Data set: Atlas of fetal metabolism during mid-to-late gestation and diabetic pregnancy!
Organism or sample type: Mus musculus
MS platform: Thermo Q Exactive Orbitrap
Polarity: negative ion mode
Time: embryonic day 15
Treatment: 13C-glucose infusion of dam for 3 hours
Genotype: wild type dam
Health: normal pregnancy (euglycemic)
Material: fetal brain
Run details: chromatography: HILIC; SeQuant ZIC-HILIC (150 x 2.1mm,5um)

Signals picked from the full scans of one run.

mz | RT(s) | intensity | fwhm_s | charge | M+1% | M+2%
310.129 | 126 | 4.8e4 | 25 | - | - | -
156.065 | 126 | 4.4e4 | 108 | - | - | -
201.076 | 126 | 3.9e4 | 73 | - | - | -
102.063 | 126 | 3.5e4 | 60 | - | - | -
189.075 | 126 | 2.8e4 | 64 | - | - | -
244.118 | 126 | 2.4e4 | 35 | - | - | -
182.976 | 126 | 1.9e4 | 19 | - | - | -
170.100 | 129 | 6.6e4 | 54 | - | - | -
151.039 | 129 | 3.1e4 | 44 | - | - | -
160.024 | 129 | 2.3e4 | 119 | - | - | -
194.048 | 129 | 2.1e4 | 39 | - | - | -
91.021 | 132 | 2.2e5 | 26 | - | - | -
179.010 | 132 | 2.0e5 | 22 | - | - | -
186.112 | 132 | 1.2e5 | 55 | - | - | -
184.967 | 132 | 5.2e4 | 31 | - | - | -
665.300 | 132 | 5.0e4 | 16 | - | - | -
126.001 | 132 | 4.6e4 | 39 | - | - | -
103.075 | 132 | 3.7e4 | 19 | - | - | -
164.034 | 132 | 1.7e4 | 48 | - | - | -
204.123 | 135 | 1.1e5 | 29 | - | - | -
242.006 | 135 | 5.4e4 | 22 | - | - | -
105.054 | 135 | 2.2e4 | 122 | - | - | -
237.090 | 139 | 9.5e4 | 74 | - | - | -
116.927 | 139 | 9.1e4 | 13 | - | - | -
149.026 | 139 | 5.3e4 | 36 | - | - | -
194.905 | 139 | 3.7e4 | 26 | - | - | -
171.113 | 139 | 2.0e4 | 26 | - | - | -
80.010 | 139 | 1.7e4 | 103 | - | - | -
192.102 | 139 | 1.5e4 | 42 | - | - | -
296.081 | 142 | 1.3e5 | 35 | 1 | 16 | -
77.038 | 142 | 5.4e4 | 32 | - | - | -
231.134 | 142 | 3.1e4 | 55 | - | - | -
273.029 | 142 | 2.5e4 | 45 | - | - | -
174.022 | 142 | 2.5e4 | 38 | - | - | -
275.103 | 142 | 1.6e4 | 32 | - | - | -
176.037 | 145 | 2.4e5 | 42 | 1 | 12 | -
121.043 | 145 | 2.3e5 | 29 | 1 | 9 | -
121.024 | 145 | 1.3e5 | 32 | - | - | -
232.118 | 145 | 8.8e4 | 51 | - | - | -
121.010 | 145 | 7.3e4 | 19 | - | - | -
121.037 | 145 | 5.6e4 | 19 | - | - | -
121.048 | 145 | 4.0e4 | 22 | - | - | -
121.021 | 145 | 3.9e4 | 45 | - | - | -
127.050 | 145 | 2.9e4 | 45 | - | - | -
103.919 | 145 | 2.1e4 | 61 | - | - | -
188.985 | 148 | 9.3e4 | 16 | - | - | -
121.046 | 148 | 6.6e4 | 32 | - | - | -
411.187 | 148 | 4.6e4 | 29 | - | - | -
277.059 | 148 | 4.2e4 | 32 | - | - | -
727.371 | 148 | 2.5e4 | 26 | - | - | -
285.072 | 148 | 2.0e4 | 29 | - | - | -
479.213 | 148 | 1.8e4 | 23 | - | - | -
146.027 | 148 | 1.7e4 | 35 | - | - | -
241.082 | 151 | 2.3e5 | 32 | 1 | 18 | -
130.930 | 151 | 1.0e5 | 26 | - | - | -
182.938 | 151 | 9.3e4 | 26 | - | - | -
304.078 | 151 | 9.1e4 | 32 | - | - | -
123.901 | 151 | 7.8e4 | 35 | - | - | -
114.935 | 151 | 6.7e4 | 29 | - | - | -
105.934 | 151 | 6.3e4 | 35 | - | - | -
132.928 | 151 | 4.5e4 | 26 | - | - | -
132.866 | 151 | 4.1e4 | 32 | - | - | -
116.933 | 151 | 3.3e4 | 26 | - | - | -
125.899 | 151 | 3.1e4 | 26 | - | - | -
107.933 | 151 | 2.4e4 | 23 | - | - | -
485.072 | 151 | 2.0e4 | 23 | - | - | -
120.992 | 155 | 2.1e5 | 16 | - | - | -
121.062 | 155 | 1.4e5 | 13 | - | - | -
182.935 | 155 | 1.1e5 | 26 | - | - | -
183.027 | 155 | 8.0e4 | 10 | - | - | -
121.018 | 155 | 4.9e4 | 35 | - | - | -
184.932 | 155 | 3.5e4 | 70 | - | - | -
166.030 | 155 | 2.8e4 | 64 | - | - | -
226.953 | 155 | 1.4e4 | 103 | - | - | -
121.014 | 158 | 2.1e5 | 26 | - | - | -
122.966 | 158 | 6.9e4 | 138 | - | - | -
99.007 | 158 | 2.9e4 | 87 | - | - | -
147.065 | 158 | 2.9e4 | 106 | - | - | -
138.940 | 158 | 1.8e4 | 100 | - | - | -
144.011 | 158 | 1.6e4 | 29 | - | - | -
436.102 | 158 | 1.5e4 | 16 | - | - | -
211.037 | 161 | 3.3e4 | 38 | - | - | -
272.018 | 161 | 2.0e4 | 74 | - | - | -
100.021 | 161 | 1.5e4 | 74 | - | - | -
121.064 | 164 | 1.5e5 | 16 | - | - | -
151.050 | 164 | 1.2e5 | 26 | - | - | -
361.045 | 164 | 5.8e4 | 55 | - | - | -
138.055 | 164 | 3.5e4 | 45 | - | - | -
197.022 | 164 | 3.0e4 | 29 | - | - | -
377.141 | 164 | 2.9e4 | 163 | - | - | -
126.055 | 164 | 2.3e4 | 87 | - | - | -
416.947 | 164 | 2.2e4 | 35 | - | - | -
204.912 | 164 | 2.0e4 | 90 | - | - | -
210.007 | 164 | 1.8e4 | 26 | - | - | -
177.021 | 167 | 1.1e5 | 29 | 1 | 11 | -
250.036 | 167 | 9.2e4 | 172 | - | - | -
144.065 | 167 | 6.5e4 | 45 | - | - | -
172.060 | 167 | 2.6e4 | 67 | - | - | -
343.062 | 167 | 2.5e4 | 58 | - | - | -
173.956 | 167 | 2.3e4 | 74 | - | - | -
215.046 | 167 | 2.3e4 | 115 | - | - | -
243.985 | 167 | 1.9e4 | 29 | - | - | -
199.017 | 167 | 1.8e4 | 16 | - | - | -
355.097 | 167 | 1.5e4 | 77 | - | - | -
278.114 | 167 | 1.4e4 | 22 | - | - | -
217.118 | 171 | 1.1e5 | 42 | - | - | -
113.034 | 171 | 8.3e4 | 32 | - | - | -
192.032 | 171 | 3.5e4 | 45 | - | - | -
228.050 | 171 | 2.3e4 | 26 | - | - | -
137.034 | 171 | 1.8e4 | 96 | - | - | -
259.050 | 171 | 1.8e4 | 39 | - | - | -
174.953 | 171 | 1.6e4 | 35 | - | - | -
167.045 | 171 | 1.6e4 | 29 | - | - | -
158.027 | 171 | 1.5e4 | 29 | - | - | -
277.119 | 171 | 1.5e4 | 42 | - | - | -
266.010 | 171 | 1.4e4 | 93 | - | - | -
182.956 | 174 | 1.1e5 | 141 | - | - | -
206.046 | 174 | 1.1e5 | 141 | - | - | -
162.022 | 174 | 7.9e4 | 39 | - | - | -
187.107 | 174 | 4.2e4 | 67 | - | - | -
243.134 | 174 | 4.2e4 | 109 | - | - | -
188.938 | 174 | 3.8e4 | 90 | - | - | -
154.946 | 174 | 2.9e4 | 68 | - | - | -
312.010 | 174 | 2.0e4 | 71 | - | - | -
232.924 | 174 | 1.9e4 | 77 | - | - | -
235.952 | 174 | 1.9e4 | 55 | - | - | -
411.088 | 174 | 1.5e4 | 58 | - | - | -
210.043 | 174 | 1.4e4 | 19 | - | - | -
166.047 | 174 | 1.4e4 | 26 | - | - | -
314.135 | 174 | 1.4e4 | 42 | - | - | -
298.913 | 177 | 4.6e4 | 99 | - | - | -
197.962 | 177 | 3.5e4 | 29 | - | - | -
119.070 | 177 | 2.3e4 | 29 | - | - | -
206.949 | 177 | 1.8e4 | 64 | - | - | -
160.097 | 177 | 1.8e4 | 45 | - | - | -
397.171 | 177 | 1.7e4 | 26 | - | - | -
152.045 | 177 | 1.5e4 | 29 | - | - | -
230.139 | 177 | 1.5e4 | 42 | - | - | -
139.974 | 177 | 1.4e4 | 68 | - | - | -
290.062 | 180 | 5.1e4 | 26 | - | - | -
133.990 | 180 | 4.7e4 | 29 | - | - | -
158.045 | 180 | 4.1e4 | 48 | - | - | -
460.193 | 180 | 2.9e4 | 26 | - | - | -
290.029 | 180 | 2.8e4 | 80 | - | - | -
136.998 | 180 | 2.7e4 | 23 | - | - | -
263.043 | 180 | 2.4e4 | 26 | - | - | -
445.077 | 180 | 1.8e4 | 19 | - | - | -
228.931 | 180 | 1.7e4 | 74 | - | - | -
227.066 | 183 | 1.5e5 | 32 | 1 | 16 | -
182.930 | 183 | 4.5e4 | 138 | - | - | -
462.092 | 183 | 4.3e4 | 29 | - | - | -
255.088 | 183 | 4.3e4 | 42 | - | - | -
140.977 | 183 | 2.8e4 | 106 | - | - | -
210.079 | 183 | 2.3e4 | 116 | - | - | -
249.049 | 183 | 1.6e4 | 16 | - | - | -
446.177 | 187 | 1.3e5 | 29 | 1 | 26 | 11
111.007 | 187 | 3.2e4 | 58 | - | - | -
218.123 | 187 | 2.5e4 | 39 | - | - | -
281.089 | 187 | 2.4e4 | 39 | - | - | -
166.060 | 187 | 2.0e4 | 19 | - | - | -
325.106 | 187 | 1.9e4 | 42 | - | - | -
114.957 | 187 | 1.9e4 | 132 | - | - | -
100.039 | 187 | 1.8e4 | 77 | - | - | -
320.894 | 187 | 1.7e4 | 77 | - | - | -
157.060 | 187 | 1.7e4 | 80 | - | - | -
284.088 | 187 | 1.6e4 | 26 | - | - | -
186.149 | 187 | 1.4e4 | 32 | - | - | -
220.935 | 190 | 3.5e4 | 125 | - | - | -
149.045 | 190 | 2.8e4 | 42 | - | - | -
704.391 | 190 | 2.0e4 | 36 | - | - | -
278.040 | 190 | 1.6e4 | 42 | - | - | -
236.004 | 190 | 1.6e4 | 58 | - | - | -
186.039 | 190 | 1.4e4 | 23 | - | - | -
322.076 | 193 | 1.7e5 | 52 | 1 | 11 | -
183.029 | 193 | 1.2e5 | 16 | - | - | -
163.070 | 193 | 1.1e5 | 45 | 1 | 12 | -
218.187 | 193 | 1.1e5 | 19 | - | - | -
259.013 | 193 | 9.0e4 | 48 | - | - | -
436.113 | 193 | 5.9e4 | 32 | 1 | 28 | 31
252.087 | 193 | 4.1e4 | 45 | - | - | -
309.112 | 193 | 3.5e4 | 48 | - | - | -
162.067 | 193 | 3.4e4 | 77 | - | - | -
166.110 | 193 | 3.0e4 | 80 | - | - | -
261.043 | 193 | 3.0e4 | 42 | - | - | -
95.004 | 193 | 2.4e4 | 29 | - | - | -
310.115 | 193 | 2.2e4 | 39 | - | - | -
256.077 | 193 | 1.8e4 | 39 | - | - | -
478.030 | 193 | 1.7e4 | 13 | - | - | -
129.999 | 193 | 1.5e4 | 96 | - | - | -
136.990 | 193 | 1.5e4 | 84 | - | - | -
163.017 | 196 | 1.4e5 | 29 | - | - | -
182.937 | 196 | 1.1e5 | 39 | - | - | -
218.069 | 196 | 9.8e4 | 39 | - | - | -
198.953 | 196 | 8.5e4 | 172 | - | - | -
218.113 | 196 | 7.9e4 | 48 | - | - | -
132.011 | 196 | 6.9e4 | 39 | - | - | -
218.111 | 196 | 6.5e4 | 48 | - | - | -
184.967 | 196 | 6.2e4 | 181 | - | - | -
254.079 | 196 | 5.6e4 | 35 | - | - | -
111.049 | 196 | 3.3e4 | 16 | - | - | -
179.034 | 196 | 3.1e4 | 39 | - | - | -
202.071 | 196 | 3.0e4 | 93 | - | - | -
336.898 | 196 | 3.0e4 | 146 | - | - | -
382.127 | 196 | 2.4e4 | 26 | - | - | -
215.103 | 196 | 2.3e4 | 61 | - | - | -
218.120 | 196 | 2.1e4 | 55 | - | - | -
219.087 | 196 | 2.1e4 | 52 | - | - | -
184.968 | 196 | 2.0e4 | 64 | - | - | -
470.044 | 196 | 1.8e4 | 32 | - | - | -
77.013 | 196 | 1.7e4 | 103 | - | - | -
218.078 | 196 | 1.6e4 | 35 | - | - | -
255.097 | 196 | 1.6e4 | 36 | - | - | -
275.934 | 196 | 1.5e4 | 84 | - | - | -
407.146 | 196 | 1.5e4 | 16 | - | - | -
382.181 | 196 | 1.4e4 | 26 | - | - | -
87.007 | 200 | 2.4e5 | 36 | 1 | 13 | -
392.068 | 200 | 2.2e5 | 39 | 1 | 16 | 7
400.053 | 200 | 1.4e5 | 42 | 1 | 17 | -
90.017 | 200 | 7.1e4 | 36 | - | - | -
146.081 | 200 | 6.6e4 | 48 | - | - | -
215.066 | 200 | 4.4e4 | 45 | - | - | -
451.172 | 200 | 4.0e4 | 45 | - | - | -
219.100 | 200 | 3.9e4 | 45 | - | - | -
399.057 | 200 | 3.7e4 | 35 | - | - | -
151.011 | 200 | 3.6e4 | 23 | - | - | -
256.058 | 200 | 3.5e4 | 48 | - | - | -
208.028 | 200 | 3.3e4 | 32 | - | - | -
182.045 | 200 | 3.0e4 | 35 | - | - | -
165.996 | 200 | 2.6e4 | 103 | - | - | -
136.006 | 200 | 2.2e4 | 29 | - | - | -
112.039 | 200 | 2.0e4 | 122 | - | - | -
346.048 | 200 | 1.9e4 | 32 | - | - | -
166.080 | 200 | 1.9e4 | 48 | - | - | -
444.202 | 200 | 1.8e4 | 23 | - | - | -
344.058 | 200 | 1.8e4 | 39 | - | - | -
112.016 | 200 | 1.8e4 | 19 | - | - | -
481.176 | 200 | 1.7e4 | 29 | - | - | -
171.076 | 200 | 1.5e4 | 97 | - | - | -
182.897 | 203 | 1.1e5 | 48 | - | - | -
429.190 | 203 | 1.1e5 | 45 | 1 | 18 | -
218.018 | 203 | 1.1e5 | 19 | - | - | -
212.001 | 203 | 8.5e4 | 19 | - | - | -
262.067 | 203 | 7.4e4 | 45 | - | - | -
459.195 | 203 | 5.7e4 | 32 | - | - | -
456.234 | 203 | 4.6e4 | 32 | - | - | -
321.080 | 203 | 4.5e4 | 45 | - | - | -
218.191 | 203 | 4.4e4 | 45 | - | - | -
218.060 | 203 | 3.0e4 | 32 | - | - | -
218.088 | 203 | 2.9e4 | 45 | - | - | -
222.076 | 203 | 2.5e4 | 45 | - | - | -
138.986 | 203 | 2.3e4 | 115 | - | - | -
363.140 | 203 | 2.3e4 | 19 | - | - | -
478.123 | 203 | 2.3e4 | 32 | - | - | -
111.015 | 203 | 2.2e4 | 13 | - | - | -
322.107 | 203 | 1.8e4 | 23 | - | - | -
71.048 | 203 | 1.6e4 | 39 | - | - | -
86.023 | 203 | 1.6e4 | 103 | - | - | -
199.953 | 203 | 1.4e4 | 52 | - | - | -
218.139 | 206 | 1.1e5 | 35 | - | - | -
182.955 | 206 | 9.9e4 | 146 | - | - | -
218.091 | 206 | 9.2e4 | 48 | - | - | -
218.094 | 206 | 7.0e4 | 39 | - | - | -
445.198 | 206 | 6.1e4 | 32 | 1 | 22 | -
188.055 | 206 | 5.5e4 | 90 | - | - | -
180.040 | 206 | 4.8e4 | 45 | - | - | -
266.089 | 206 | 3.4e4 | 36 | - | - | -
111.031 | 206 | 3.2e4 | 23 | - | - | -
184.951 | 206 | 3.1e4 | 116 | - | - | -
257.077 | 206 | 3.0e4 | 29 | - | - | -
244.099 | 206 | 3.0e4 | 45 | - | - | -
214.035 | 206 | 2.8e4 | 29 | - | - | -
422.035 | 206 | 2.3e4 | 45 | - | - | -
218.085 | 206 | 1.8e4 | 45 | - | - | -
144.029 | 209 | 8.6e4 | 42 | - | - | -
73.028 | 209 | 7.6e4 | 93 | - | - | -
218.135 | 209 | 7.1e4 | 16 | - | - | -
276.931 | 209 | 5.6e4 | 156 | - | - | -
409.182 | 209 | 4.2e4 | 35 | - | - | -
184.985 | 209 | 2.6e4 | 23 | - | - | -
400.136 | 209 | 2.4e4 | 26 | - | - | -
221.029 | 209 | 2.2e4 | 38 | - | - | -
218.143 | 209 | 2.1e4 | 26 | - | - | -
412.192 | 209 | 1.5e4 | 26 | - | - | -
88.039 | 212 | 8.9e4 | 58 | - | - | -
180.032 | 212 | 5.4e4 | 54 | - | - | -
256.093 | 212 | 4.1e4 | 38 | - | - | -
133.060 | 212 | 3.5e4 | 35 | - | - | -
257.924 | 212 | 1.6e4 | 80 | - | - | -
122.023 | 212 | 1.5e4 | 29 | - | - | -
408.114 | 216 | 2.1e5 | 26 | 1 | 17 | -
164.001 | 216 | 1.9e5 | 32 | - | - | -
394.091 | 216 | 3.1e4 | 48 | - | - | -
166.046 | 216 | 2.7e4 | 109 | - | - | -
182.927 | 216 | 1.9e4 | 58 | - | - | -
207.086 | 216 | 1.9e4 | 39 | - | - | -
210.985 | 219 | 6.1e4 | 32 | - | - | -
400.090 | 219 | 5.1e4 | 45 | - | - | -
165.994 | 219 | 4.9e4 | 19 | - | - | -
370.954 | 219 | 3.9e4 | 32 | - | - | -
430.095 | 219 | 3.4e4 | 22 | - | - | -
243.080 | 219 | 3.2e4 | 45 | - | - | -
110.974 | 219 | 2.9e4 | 29 | - | - | -
416.099 | 219 | 2.8e4 | 22 | - | - | -
371.037 | 219 | 2.7e4 | 25 | - | - | -
362.968 | 219 | 2.2e4 | 25 | - | - | -
167.014 | 219 | 1.6e4 | 22 | - | - | -
378.010 | 219 | 1.4e4 | 13 | - | - | -
183.027 | 222 | 1.4e5 | 51 | - | - | -
166.073 | 222 | 8.1e4 | 19 | - | - | -
187.999 | 222 | 7.9e4 | 32 | - | - | -
377.105 | 222 | 4.4e4 | 35 | - | - | -
170.019 | 222 | 3.2e4 | 35 | - | - | -
489.101 | 222 | 2.8e4 | 19 | - | - | -
166.023 | 222 | 2.6e4 | 26 | - | - | -
407.109 | 222 | 2.5e4 | 22 | - | - | -
306.026 | 222 | 2.2e4 | 19 | - | - | -
461.966 | 222 | 2.0e4 | 13 | - | - | -
227.991 | 222 | 1.8e4 | 19 | - | - | -
103.066 | 222 | 1.7e4 | 19 | - | - | -
250.978 | 222 | 1.7e4 | 16 | - | - | -
94.982 | 222 | 1.5e4 | 58 | - | - | -
193.081 | 225 | 1.8e5 | 45 | - | - | -
181.026 | 225 | 8.1e4 | 45 | - | - | -
105.045 | 225 | 7.7e4 | 26 | - | - | -
100.003 | 225 | 5.5e4 | 32 | - | - | -
72.992 | 225 | 4.1e4 | 35 | - | - | -
167.016 | 225 | 3.8e4 | 32 | - | - | -
137.026 | 225 | 2.8e4 | 148 | - | - | -
386.039 | 225 | 2.6e4 | 19 | - | - | -
417.959 | 225 | 2.4e4 | 26 | - | - | -
203.103 | 225 | 1.9e4 | 22 | - | - | -
341.978 | 225 | 1.7e4 | 13 | - | - | -
339.982 | 229 | 1.3e5 | 32 | - | - | -
165.959 | 229 | 6.4e4 | 26 | - | - | -
387.134 | 229 | 5.3e4 | 29 | - | - | -
166.009 | 229 | 5.0e4 | 29 | - | - | -
203.031 | 229 | 1.9e4 | 16 | - | - | -
415.138 | 229 | 1.5e4 | 13 | - | - | -
89.000 | 232 | 1.7e5 | 13 | - | - | -
142.049 | 232 | 8.8e4 | 51 | - | - | -
79.955 | 232 | 8.5e4 | 32 | - | - | -
258.920 | 232 | 6.6e4 | 159 | - | - | -
166.011 | 232 | 5.2e4 | 26 | - | - | -
379.171 | 232 | 4.5e4 | 25 | - | - | -
411.108 | 232 | 4.3e4 | 45 | - | - | -
400.160 | 232 | 3.0e4 | 13 | - | - | -
327.084 | 232 | 2.5e4 | 35 | - | - | -
240.143 | 232 | 1.7e4 | 99 | - | - | -
260.128 | 232 | 1.5e4 | 99 | - | - | -
178.017 | 235 | 2.2e5 | 32 | - | - | -
183.041 | 235 | 7.9e4 | 42 | - | - | -
216.087 | 235 | 7.2e4 | 41 | - | - | -
117.054 | 235 | 7.1e4 | 51 | - | - | -
199.037 | 235 | 5.9e4 | 29 | - | - | -
190.017 | 235 | 4.9e4 | 35 | - | - | -
208.060 | 235 | 4.0e4 | 35 | - | - | -
166.041 | 235 | 3.9e4 | 29 | - | - | -
165.997 | 235 | 3.3e4 | 63 | - | - | -
184.895 | 235 | 3.2e4 | 29 | - | - | -
251.078 | 235 | 2.6e4 | 38 | - | - | -
169.061 | 235 | 2.0e4 | 26 | - | - | -
301.140 | 235 | 1.7e4 | 25 | - | - | -
147.044 | 238 | 1.3e5 | 25 | - | - | -
150.022 | 238 | 4.4e4 | 38 | - | - | -
316.120 | 238 | 4.4e4 | 16 | - | - | -
279.067 | 238 | 3.2e4 | 22 | - | - | -
248.053 | 238 | 3.1e4 | 25 | - | - | -
437.150 | 238 | 2.8e4 | 16 | - | - | -
163.039 | 238 | 2.7e4 | 32 | - | - | -
287.020 | 238 | 2.3e4 | 13 | - | - | -
353.114 | 238 | 2.3e4 | 16 | - | - | -
90.050 | 241 | 1.8e5 | 19 | - | - | -
462.171 | 241 | 1.7e5 | 25 | 1 | 23 | -
90.035 | 241 | 1.4e5 | 16 | - | - | -
91.053 | 241 | 1.3e5 | 19 | - | - | -
71.012 | 241 | 1.2e5 | 73 | - | - | -
338.036 | 241 | 9.1e4 | 29 | - | - | -
296.099 | 241 | 8.3e4 | 41 | - | - | -
164.047 | 241 | 7.3e4 | 22 | - | - | -
164.127 | 241 | 7.2e4 | 19 | - | - | -
164.063 | 241 | 6.8e4 | 16 | - | - | -
164.092 | 241 | 6.2e4 | 22 | - | - | -
164.057 | 241 | 6.2e4 | 25 | - | - | -
434.140 | 241 | 5.9e4 | 22 | - | - | -
166.039 | 241 | 4.8e4 | 41 | - | - | -
185.028 | 241 | 3.7e4 | 22 | - | - | -
414.099 | 241 | 3.2e4 | 16 | - | - | -
94.969 | 241 | 2.9e4 | 82 | - | - | -
415.103 | 241 | 2.9e4 | 28 | - | - | -
224.082 | 241 | 2.6e4 | 260 | - | - | -
406.136 | 241 | 2.2e4 | 13 | - | - | -
341.078 | 244 | 1.4e5 | 29 | - | - | -
425.119 | 244 | 9.6e4 | 25 | 1 | 31 | 34
182.938 | 244 | 9.3e4 | 32 | - | - | -
93.034 | 244 | 8.3e4 | 29 | - | - | -
440.097 | 244 | 6.4e4 | 22 | - | - | -
425.012 | 244 | 6.0e4 | 32 | - | - | -
481.192 | 244 | 5.8e4 | 35 | - | - | -
305.036 | 244 | 5.0e4 | 25 | - | - | -
164.095 | 244 | 5.0e4 | 25 | - | - | -
